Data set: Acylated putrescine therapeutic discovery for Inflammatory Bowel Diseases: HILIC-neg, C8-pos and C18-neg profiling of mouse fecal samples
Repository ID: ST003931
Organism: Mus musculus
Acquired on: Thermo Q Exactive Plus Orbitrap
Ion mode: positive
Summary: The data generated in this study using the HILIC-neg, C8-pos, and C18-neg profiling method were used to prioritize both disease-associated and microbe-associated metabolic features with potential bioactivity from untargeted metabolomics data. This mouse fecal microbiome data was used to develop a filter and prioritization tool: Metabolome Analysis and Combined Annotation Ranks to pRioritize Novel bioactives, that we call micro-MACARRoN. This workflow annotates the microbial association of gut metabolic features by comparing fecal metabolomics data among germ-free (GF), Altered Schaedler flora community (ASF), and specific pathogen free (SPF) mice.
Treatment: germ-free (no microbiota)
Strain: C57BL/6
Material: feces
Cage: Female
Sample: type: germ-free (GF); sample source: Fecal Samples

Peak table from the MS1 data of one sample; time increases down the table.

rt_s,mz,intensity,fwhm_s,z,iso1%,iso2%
363,449.338,7.3e5,4,-,-,-
363,429.241,4.4e5,4,1,31,-
363,626.464,4.2e5,4,-,-,-
363,566.410,3.9e5,7,-,-,-
363,610.437,2.9e5,7,3,108,-
363,288.922,2.8e5,18,-,-,-
363,581.419,3.7e5,6,3,54,-
363,595.760,3.7e5,7,-,-,-
363,626.349,3.0e5,4,1,44,-
364,566.744,3.0e5,8,-,-,-
364,645.778,2.1e5,7,-,-,-
364,367.369,4.2e5,5,1,28,-
364,552.403,1.2e6,5,1,29,-
364,581.085,4.3e5,7,1,32,-
364,319.300,2.4e5,4,1,32,-
365,649.804,2.3e5,6,-,-,-
365,664.815,2.1e5,4,3,65,-
365,408.309,8.8e5,20,-,-,-
365,551.734,3.3e5,8,-,-,-
366,615.422,2.7e5,4,-,-,-
366,427.358,2.6e5,5,1,37,-
366,486.431,3.5e5,5,1,33,-
366,552.069,2.8e5,8,-,-,-
366,796.571,2.2e5,7,2,85,-
366,510.356,2.1e5,4,-,-,-
367,694.522,4.5e5,9,-,-,-
367,635.463,3.0e5,7,-,-,-
367,537.059,2.7e5,7,-,-,-
367,650.139,2.3e5,6,-,-,-
367,511.284,6.5e5,5,1,29,-
367,795.556,2.0e5,3,-,-,-
368,570.401,2.1e5,5,-,-,-
368,578.443,2.3e5,5,1,35,-
368,566.350,2.9e5,16,-,-,-
368,635.774,2.2e5,7,-,-,-
368,695.023,3.5e5,9,2,42,-
368,409.312,2.3e5,32,-,-,-
369,393.298,8.1e5,4,1,24,-
369,388.343,3.7e5,5,1,26,-
369,402.358,3.4e5,5,-,-,-
369,635.128,3.3e5,5,-,-,-
369,620.453,3.1e5,7,3,90,-
369,605.778,3.1e5,6,3,87,-
369,583.398,4.0e5,9,-,-,-
370,429.373,4.2e5,5,1,28,-
370,376.321,2.4e5,7,1,36,-
370,369.241,2.2e5,16,-,-,-
370,296.220,8.2e5,18,1,18,-
370,591.101,2.4e5,6,3,98,-
370,519.360,2.2e5,15,-,-,-
371,324.327,3.2e5,5,1,25,-
371,644.459,2.3e5,7,1,35,-
371,576.426,2.3e5,7,3,87,-
372,578.419,2.9e5,5,1,39,-
372,449.155,5.8e5,16,-,-,-
372,373.332,5.0e5,4,1,24,-
372,484.473,3.0e5,4,1,33,-
372,441.337,2.6e5,4,1,39,-
372,252.046,2.3e5,16,-,-,-
372,321.279,2.2e5,4,1,25,-
372,423.326,8.8e5,5,1,33,-
372,437.340,5.0e5,6,1,29,-
372,644.794,2.3e5,7,-,-,-
372,415.358,9.5e5,6,1,26,-
373,629.784,2.8e5,7,3,100,-
374,615.108,3.3e5,7,3,120,-
374,586.091,3.5e5,7,-,-,-
375,600.432,3.9e5,7,3,94,-
375,585.757,3.5e5,7,1,25,-
376,459.201,3.1e5,8,-,-,-
376,629.403,2.2e5,3,1,46,-
376,238.068,4.5e5,28,-,-,-
376,449.324,3.4e5,3,1,21,-
376,399.363,4.1e5,4,1,33,-
376,377.267,3.8e5,33,1,28,50
377,439.355,9.6e5,3,1,30,-
377,331.261,6.3e5,4,1,20,-
377,278.246,4.6e5,20,1,21,-
377,405.229,3.7e5,6,1,24,-
377,434.400,2.8e5,4,1,27,-
377,245.227,2.4e5,4,-,-,-
377,669.487,2.4e5,5,3,66,-
377,405.301,2.4e5,7,-,-,-
377,324.229,2.1e5,5,-,-,-
377,306.277,1.0e6,19,1,20,-
377,391.214,1.0e6,5,1,20,-
377,417.373,9.6e5,4,1,30,-
377,629.480,7.9e5,3,1,39,11
377,263.237,7.4e5,4,1,21,-
377,383.247,6.6e5,5,-,-,-
377,407.294,3.7e5,5,1,16,-
377,444.369,3.5e5,3,1,33,-
377,402.339,3.3e5,5,1,30,-
377,571.082,2.7e5,7,3,108,-
377,697.467,2.4e5,5,1,42,-
377,586.426,2.1e5,5,-,-,-
377,256.227,3.7e5,5,1,17,-
377,369.231,3.2e5,5,-,-,-
377,556.741,2.7e5,7,-,-,-
377,379.283,2.3e5,29,-,-,-
